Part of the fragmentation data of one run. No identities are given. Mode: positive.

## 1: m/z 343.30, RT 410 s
m/z;height
325.2894;171
201.1636;148
191.1795;361
189.1638;252
175.1483;149
163.1481;150
161.1325;190
149.1327;305
147.1168;202
137.1327;219
135.1170;543
133.1012;198
123.1171;301
121.1015;417
119.0858;181
113.0964;181
109.1015;1000
107.0859;441
95.0860;803
93.0703;365
81.0704;427
69.0705;152

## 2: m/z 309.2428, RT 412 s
m/z;height
151.1118;775
147.1169;219
133.1011;285
125.0965;277
121.1015;253
119.0858;221
109.1014;389
107.0859;500
105.0705;272
97.1017;256
95.0860;548
95.0497;535
93.0704;586
83.0860;274
81.0704;1000
81.0341;436
79.0549;438
71.0862;267
69.0706;480
67.0549;754
63.9357;409
55.0550;281

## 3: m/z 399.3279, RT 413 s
m/z;height
191.1794;405
191.1431;180
177.1275;147
173.1326;135
161.1326;191
149.1327;470
147.1168;240
135.1169;499
133.1013;211
123.1169;172
121.1014;328
119.0857;168
109.1015;337
107.0859;342
101.0601;127
95.0860;1000
93.0703;217
83.0859;164
81.0704;495
71.0863;126
69.0706;149
63.9394;198

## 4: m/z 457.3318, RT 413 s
m/z;height
439.3184;155
421.3087;144
412.3287;173
411.3259;1000
393.3152;275
251.1640;141
187.1483;136
163.1483;120
161.1325;211
147.1168;188
145.1012;121
137.1324;125
135.1169;163
133.1013;179
123.1170;153
121.1014;295
119.0858;146
109.1015;302
107.0859;224
95.0860;451
81.0705;229
69.0706;152

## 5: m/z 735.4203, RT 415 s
m/z;height
735.4196;450
679.3563;109
678.3495;31
675.4495;30
514.2668;63
513.2568;42
499.2458;45
472.2190;22
471.2100;24
458.2346;104
457.2319;1000
442.2425;22
441.2369;140
385.2245;17
371.2068;30
370.2002;30
253.0791;56
237.0854;29
181.0711;30
179.0425;24
167.0550;20
122.0578;20

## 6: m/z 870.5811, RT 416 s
m/z;height
328.2115;38
301.1841;19
300.1808;215
272.1494;80
229.1635;18
228.1596;318
211.1524;69
210.1490;1000
201.1315;22
200.1647;253
200.1283;417
183.1213;42
182.1516;30
182.1177;781
172.1333;477
168.1019;67
154.1228;26
140.0707;118
126.0914;53
126.0551;29
101.1158;18
100.1125;759

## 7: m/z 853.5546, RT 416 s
m/z;height
328.2115;27
300.1808;184
272.1498;81
229.1630;17
228.1596;238
211.1521;62
210.1491;845
200.1647;244
200.1283;366
183.1209;43
182.1515;26
182.1178;708
173.1366;26
172.1333;519
168.1019;96
154.1231;28
140.0707;161
126.0915;47
126.0553;40
112.0761;18
101.1156;34
100.1125;1000

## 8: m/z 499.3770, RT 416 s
m/z;height
499.3777;1000
481.3699;167
203.1800;279
191.1800;149
189.1639;263
177.1642;233
175.1484;244
161.1324;176
149.1329;137
147.1171;197
135.1171;236
133.1014;182
123.1173;120
121.1016;291
119.0860;219
109.1017;259
107.0860;249
105.0703;148
95.0861;379
93.0704;143
83.0498;132
81.0705;212

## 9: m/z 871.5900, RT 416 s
m/z;height
301.1838;61
300.1810;225
272.1498;70
229.1633;55
228.1598;306
211.1526;187
210.1492;1000
201.1683;46
201.1320;61
200.1647;240
200.1285;444
183.1214;118
182.1179;819
173.1368;59
172.1335;506
168.1023;76
154.1228;31
140.0709;134
126.0916;45
126.0553;44
101.1158;64
100.1126;883

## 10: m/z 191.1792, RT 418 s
m/z;height
191.1792;1000
173.1322;40
159.0438;29
149.1323;145
136.1201;31
135.1167;584
133.1014;30
131.0853;35
123.1168;62
122.1048;32
121.1012;678
109.1013;335
107.0857;375
97.1015;91
95.0858;634
93.0702;189
83.0860;139
81.0703;102
79.0545;38
69.0704;247
57.0705;35
55.0549;60

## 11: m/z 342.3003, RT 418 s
m/z;height
282.2783;25
264.2687;16
135.1167;16
123.1168;17
121.1014;18
109.1013;49
104.0708;264
97.1015;24
95.0858;89
93.0702;14
87.0444;144
86.0604;1000
85.1016;52
83.0859;40
81.0703;54
71.0861;91
69.0704;36
69.0341;37
67.0548;26
60.0450;86
57.0705;103
55.0547;13

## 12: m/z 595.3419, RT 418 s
m/z;height
531.2985;290
529.2827;75
511.2719;183
495.2883;50
491.2581;124
483.2769;61
468.2876;171
467.2835;1000
466.2685;96
465.2671;672
463.2521;117
451.2515;248
450.2420;213
449.2359;267
447.2150;57
294.0764;485
281.1043;113
280.0971;188
263.0934;58
262.0861;230
261.0788;105
81.0705;55

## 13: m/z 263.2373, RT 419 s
m/z;height
263.2368;228
245.2265;196
175.1481;111
161.1325;145
149.1326;117
147.1170;145
135.1171;133
133.1014;191
123.1171;270
121.1014;208
119.0859;125
109.1016;564
107.0860;201
95.0860;947
93.0704;240
83.0861;204
81.0705;1000
79.0548;142
69.0706;235
67.0549;691
57.0707;129
55.0550;125

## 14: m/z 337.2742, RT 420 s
m/z;height
337.2743;115
263.2376;116
189.0059;172
174.9903;98
147.1169;100
135.1169;131
133.1015;145
123.1172;272
121.1015;223
119.0860;116
109.1016;583
107.0861;184
97.1017;252
95.0861;951
93.0705;241
83.0862;446
81.0705;1000
79.0548;150
69.0706;540
67.0550;648
57.0343;295
55.0551;271

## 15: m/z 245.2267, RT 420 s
m/z;height
245.2267;1000
189.1639;207
175.1483;514
163.1483;382
161.1327;800
149.1327;298
147.1170;540
135.1170;271
133.1014;776
123.1171;172
121.1015;688
119.0859;460
109.1016;314
107.0860;411
105.0704;281
95.0860;657
93.0704;453
91.0547;307
81.0705;529
79.0548;269
69.0706;227
67.0550;380

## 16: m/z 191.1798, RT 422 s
m/z;height
191.1796;1000
173.1324;39
159.0444;44
149.1325;149
135.1170;609
135.0811;34
133.1015;56
131.0857;48
123.1171;76
121.1014;728
109.1016;338
107.0860;423
105.0701;36
97.1017;107
95.0860;694
93.0704;212
83.0862;126
81.0704;114
79.0550;42
69.0705;253
67.0548;35
55.0549;67

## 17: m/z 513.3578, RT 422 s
m/z;height
513.3584;207
189.1641;118
187.1484;99
173.1327;124
161.1323;117
159.1172;112
147.1167;127
145.1013;106
135.1170;190
133.1013;167
123.1173;116
121.1014;470
119.0858;202
109.1015;184
107.0859;185
105.0702;104
95.0860;178
93.0704;149
89.0602;136
83.0497;1000
81.0705;183
55.0550;110

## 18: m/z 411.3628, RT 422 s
m/z;height
203.1795;320
191.1795;190
189.1638;413
187.1484;161
177.1639;264
175.1481;297
163.1482;807
161.1325;286
149.1325;506
147.1170;256
135.1169;405
133.1014;248
123.1171;223
121.1014;594
119.0858;261
109.1015;524
107.0859;685
95.0860;1000
93.0703;302
81.0704;508
69.0705;206
67.0549;150

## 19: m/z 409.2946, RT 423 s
m/z;height
147.1169;113
135.1169;112
133.1014;141
129.0548;200
123.1169;131
121.1013;185
119.0857;109
109.1015;373
107.0859;176
105.0702;100
97.1017;94
95.0860;697
93.0704;221
91.0547;82
83.0861;164
81.0704;721
79.0547;122
69.0706;209
69.0341;1000
67.0549;555
57.0706;83
55.0550;114

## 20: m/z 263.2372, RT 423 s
m/z;height
263.2365;234
245.2263;166
161.1323;132
147.1171;135
135.1168;132
133.1012;230
123.1170;270
121.1013;245
119.0857;139
109.1014;552
107.0858;177
105.0701;120
95.0859;965
93.0703;234
91.0547;113
83.0860;194
81.0704;1000
79.0548;127
69.0705;256
67.0549;700
57.0706;152
55.0549;125

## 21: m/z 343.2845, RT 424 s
m/z;height
240.2320;35
137.1323;44
123.1170;113
109.1015;280
107.0857;26
103.0759;17
97.1016;160
95.0860;628
93.0702;36
89.0600;16
87.0446;135
85.1017;481
83.0861;277
81.0704;375
72.0893;17
71.0862;862
69.0706;220
69.0341;242
67.0549;202
64.0972;68
57.0706;1000
55.0549;113

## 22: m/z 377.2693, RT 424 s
m/z;height
261.2215;294
173.1326;204
161.1328;188
159.1170;209
149.1325;400
147.1169;197
145.1012;238
135.1169;544
133.1012;323
131.0858;237
121.1014;666
119.0858;266
109.1016;385
107.0859;612
105.0703;272
95.0860;820
93.0704;1000
91.0547;261
81.0705;955
79.0548;652
69.0705;275
67.0549;691

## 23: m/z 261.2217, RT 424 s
m/z;height
261.2214;481
243.2109;300
173.1328;217
161.1325;215
149.1325;380
147.1169;229
145.1014;268
135.1170;622
133.1014;242
131.0857;211
121.1014;760
119.0858;283
109.1015;322
107.0859;788
105.0703;219
95.0860;689
93.0704;1000
91.0547;239
81.0704;709
79.0548;567
69.0705;215
67.0549;493

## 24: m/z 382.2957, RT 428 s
m/z;height
365.2880;129
364.2846;1000
140.0706;834
135.1168;56
128.0706;90
126.0550;63
121.1013;76
112.0760;137
110.0603;677
109.1015;93
107.0859;72
97.1015;51
95.0860;123
93.0703;59
86.0605;224
84.0449;193
83.0860;80
82.0657;88
81.0704;126
72.0814;84
69.0705;94
67.0549;74

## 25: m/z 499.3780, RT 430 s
m/z;height
499.3817;1000
203.1789;143
201.1636;150
189.1635;202
187.1483;152
175.1480;189
173.1326;144
161.1323;162
159.1167;156
149.1321;169
147.1170;214
135.1168;258
133.1013;307
123.1172;284
121.1012;274
119.0857;325
109.1014;536
107.0858;365
105.0699;169
95.0859;542
93.0702;230
81.0704;417

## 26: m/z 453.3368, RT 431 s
m/z;height
453.3383;195
435.3245;250
408.3350;196
407.3309;1000
339.2678;179
201.1274;211
191.1792;156
175.1482;218
173.1325;178
161.1325;234
159.1170;167
147.1166;158
145.1010;142
135.1169;184
123.1171;148
121.1014;265
119.0855;178
109.1014;291
107.0859;320
95.0859;457
81.0704;264
69.0705;171

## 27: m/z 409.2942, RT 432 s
m/z;height
161.1327;165
149.1326;173
147.1168;177
135.1171;178
133.1012;195
129.0547;132
123.1171;271
121.1015;297
119.0858;223
109.1015;650
107.0860;310
105.0703;156
95.0860;1000
93.0704;289
87.0445;138
83.0860;242
81.0704;946
79.0548;159
69.0706;441
69.0342;782
67.0549;645
55.0550;162

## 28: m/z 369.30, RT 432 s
m/z;height
149.1329;179
135.1170;390
123.1171;141
121.1015;545
111.1172;163
109.1016;555
107.0860;311
97.1017;575
95.0860;962
93.0704;338
87.0447;217
85.1018;98
83.0861;842
81.0705;902
79.0548;173
71.0862;183
69.0706;1000
69.0342;474
67.0549;597
63.9566;163
57.0707;334
55.0550;434

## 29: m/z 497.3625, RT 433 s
m/z;height
497.3621;659
203.1798;220
201.1639;1000
191.1794;518
189.1635;201
187.1480;445
161.1326;258
159.1167;378
149.1326;250
147.1167;237
145.1012;396
135.1169;360
133.1013;302
121.1014;511
119.0856;316
109.1015;521
107.0859;403
105.0703;219
95.0859;689
93.0704;314
81.0705;313
69.0705;192

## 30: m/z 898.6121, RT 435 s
m/z;height
427.2779;13
329.2152;10
328.2113;82
300.1800;118
229.1625;21
228.1591;319
211.1519;69
210.1486;1000
201.1682;16
200.1643;250
200.1279;161
183.1205;15
182.1526;21
182.1174;269
172.1329;174
168.1017;69
140.0704;43
126.0912;47
126.0548;34
101.1153;16
100.1123;644

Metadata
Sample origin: Euphorbiaceae
Mass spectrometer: Q-Exactive Plus
Preparation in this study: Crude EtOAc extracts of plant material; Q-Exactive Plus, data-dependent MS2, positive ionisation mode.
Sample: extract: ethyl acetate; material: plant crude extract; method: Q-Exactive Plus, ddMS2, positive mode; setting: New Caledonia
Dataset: New Caledonian Euphorbiaceae part1
Tags: euphorbiaceae, new-caledonia
